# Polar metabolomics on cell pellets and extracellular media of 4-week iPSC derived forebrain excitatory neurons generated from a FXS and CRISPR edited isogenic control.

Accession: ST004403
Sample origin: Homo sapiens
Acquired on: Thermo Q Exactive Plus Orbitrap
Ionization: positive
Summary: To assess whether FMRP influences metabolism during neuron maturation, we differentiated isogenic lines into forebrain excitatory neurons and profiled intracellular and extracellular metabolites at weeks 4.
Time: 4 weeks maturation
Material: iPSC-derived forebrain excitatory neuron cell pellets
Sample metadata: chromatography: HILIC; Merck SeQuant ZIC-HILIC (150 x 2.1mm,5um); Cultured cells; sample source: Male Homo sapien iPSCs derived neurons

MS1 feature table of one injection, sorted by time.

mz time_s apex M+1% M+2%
181.109 792 6.9e4 - -
188.093 792 4.3e4 - -
87.092 794 1.1e6 - -
303.921 794 8.9e4 - -
139.098 794 6.5e4 - -
286.310 794 5.9e4 - -
113.060 794 5.3e4 - -
117.139 794 3.9e4 - -
157.170 794 3.9e4 - -
203.956 795 4.6e4 - -
127.123 795 4.4e4 - -
185.129 795 4.1e4 - -
111.067 795 3.9e4 - -
128.954 797 6.4e5 - -
177.113 797 6.3e4 - -
153.091 797 4.6e4 - -
122.060 797 4.5e4 - -
213.160 798 9.4e4 - -
135.067 798 6.3e4 - -
400.244 798 4.9e4 - -
226.180 798 4.3e4 - -
135.081 799 6.1e4 - -
230.175 799 4.8e4 - -
88.079 799 4.6e4 - -
168.069 799 4.4e4 - -
178.086 801 5.7e4 - -
205.004 801 5.3e4 - -
101.035 801 5.0e4 - -
173.165 801 4.6e4 - -
326.280 801 4.0e4 - -
151.035 802 7.4e4 - -
268.212 802 6.2e4 - -
112.087 804 9.5e5 - -
128.082 804 2.4e5 - -
174.149 804 4.5e4 - -
114.105 804 4.2e4 - -
182.024 804 4.1e4 - -
86.084 804 3.8e4 - -
280.169 805 4.8e4 - -
84.064 805 4.3e4 - -
127.098 805 3.9e4 - -
300.892 807 8.2e4 - -
74.099 807 6.4e4 - -
223.169 807 6.1e4 - -
383.217 807 5.7e4 - -
281.939 807 5.4e4 - -
209.154 807 4.6e4 - -
252.163 808 6.5e4 - -
121.101 808 4.0e4 - -
220.925 810 2.1e5 - -
191.180 810 5.4e4 - -
186.124 810 5.3e4 - -
203.956 810 4.4e4 - -
254.175 811 5.0e4 - -
159.077 811 4.3e4 - -
223.955 812 1.8e5 - -
116.082 812 5.9e4 - -
174.149 812 4.8e4 - -
137.107 812 4.7e4 - -
192.138 812 3.9e4 - -
313.176 814 5.5e4 - -
106.053 814 5.4e4 - -
133.101 814 4.8e4 - -
76.040 814 4.6e4 - -
197.092 814 3.5e4 - -
165.068 815 1.3e5 - -
79.022 817 8.5e5 - -
197.129 817 5.6e4 - -
198.128 817 4.9e4 - -
113.091 817 4.3e4 - -
139.076 817 3.9e4 - -
168.102 818 6.4e4 - -
340.884 818 6.0e4 - -
272.186 818 5.3e4 - -
105.070 818 3.7e4 - -
142.948 820 6.1e5 - -
280.984 820 7.0e4 - -
163.033 820 6.1e4 - -
158.922 820 5.9e4 - -
126.103 820 5.8e4 - -
83.050 820 4.8e4 - -
454.869 820 4.1e4 - -
180.904 821 1.1e5 - -
84.064 821 4.9e4 - -
216.123 821 4.6e4 - -
264.889 821 4.0e4 - -
112.040 821 4.0e4 - -
75.064 821 3.4e4 - -
117.091 823 4.7e4 - -
201.973 824 1.6e5 - -
111.075 824 5.8e4 - -
133.086 824 5.6e4 - -
200.238 824 5.0e4 - -
178.159 824 3.9e4 - -
184.108 824 3.8e4 - -
167.090 824 3.7e4 - -
242.999 825 9.2e4 - -
127.062 825 5.8e4 - -
141.077 825 5.3e4 - -
200.165 825 5.0e4 - -
155.093 825 5.0e4 - -
268.212 825 4.9e4 - -
215.158 825 4.7e4 - -
143.118 825 4.6e4 - -
281.939 825 4.5e4 - -
354.036 825 4.0e4 - -
111.067 825 3.9e4 - -
220.170 825 3.9e4 - -
182.081 825 3.9e4 - -
144.077 828 7.3e4 - -
142.061 828 4.7e4 - -
101.035 828 4.4e4 - -
177.128 828 4.0e4 - -
195.113 828 3.7e4 - -
190.144 828 3.6e4 - -
88.079 830 9.3e4 - -
188.129 830 6.5e4 - -
183.102 830 5.7e4 - -
137.107 830 5.6e4 - -
145.934 830 5.5e4 - -
214.099 831 7.0e4 - -
389.345 831 4.8e4 - -
429.279 831 4.2e4 - -
78.956 831 4.0e4 - -
153.077 833 7.7e4 - -
120.102 833 6.7e4 - -
98.080 833 5.6e4 - -
238.180 833 5.0e4 - -
187.144 833 4.2e4 - -
213.149 833 4.2e4 - -
177.113 833 4.1e4 - -
400.244 833 3.8e4 - -
204.124 833 3.6e4 - -
170.154 833 3.5e4 - -
87.092 834 1.2e6 - -
198.128 834 5.6e4 - -
191.093 834 5.1e4 - -
140.021 834 5.0e4 - -
135.081 834 4.9e4 - -
183.149 834 4.1e4 - -
117.091 836 4.7e4 - -
193.123 836 4.1e4 - -
202.918 836 3.9e4 - -
264.889 836 3.7e4 - -
185.165 837 5.0e4 - -
398.265 837 4.1e4 - -
230.175 837 3.9e4 - -
135.117 838 5.7e4 - -
181.122 838 4.8e4 - -
115.076 838 4.6e4 - -
87.100 838 3.7e4 - -
141.091 838 3.7e4 - -
124.044 841 8.2e4 - -
145.108 841 7.3e4 - -
91.095 841 7.2e4 - -
182.118 841 5.4e4 - -
454.870 841 4.2e4 - -
213.094 841 4.1e4 - -
173.117 841 3.3e4 - -
284.889 843 7.2e4 - -
296.926 843 4.2e4 - -
143.118 843 3.8e4 - -
340.268 844 6.0e4 - -
235.181 844 5.0e4 - -
178.059 844 4.8e4 - -
209.190 844 4.2e4 - -
159.157 844 3.8e4 - -
126.075 844 3.8e4 - -
194.154 844 3.7e4 - -
118.087 846 9.8e5 - -
149.096 846 5.6e4 - -
313.176 846 4.9e4 - -
297.242 846 4.9e4 - -
174.149 846 4.8e4 - -
183.102 846 4.5e4 - -
311.269 846 4.4e4 - -
198.001 846 3.5e4 - -
75.094 847 5.6e4 - -
111.067 847 4.1e4 - -
195.975 847 3.9e4 - -
94.046 849 5.6e4 - -
180.138 849 4.7e4 - -
211.097 849 4.3e4 - -
219.989 849 3.8e4 - -
121.101 849 3.6e4 - -
89.108 850 8.8e5 - -
365.207 852 4.0e4 - -
97.065 853 6.4e4 - -
260.072 853 6.0e4 - -
220.206 853 4.4e4 - -
111.044 854 5.1e4 - -
115.070 854 4.3e4 - -
105.034 856 5.3e4 - -
153.091 856 4.6e4 - -
122.060 856 3.9e4 - -
197.092 856 3.9e4 - -
436.342 857 8.9e4 - -
173.117 857 4.3e4 - -
164.067 859 9.7e5 - -
309.227 859 4.6e4 - -
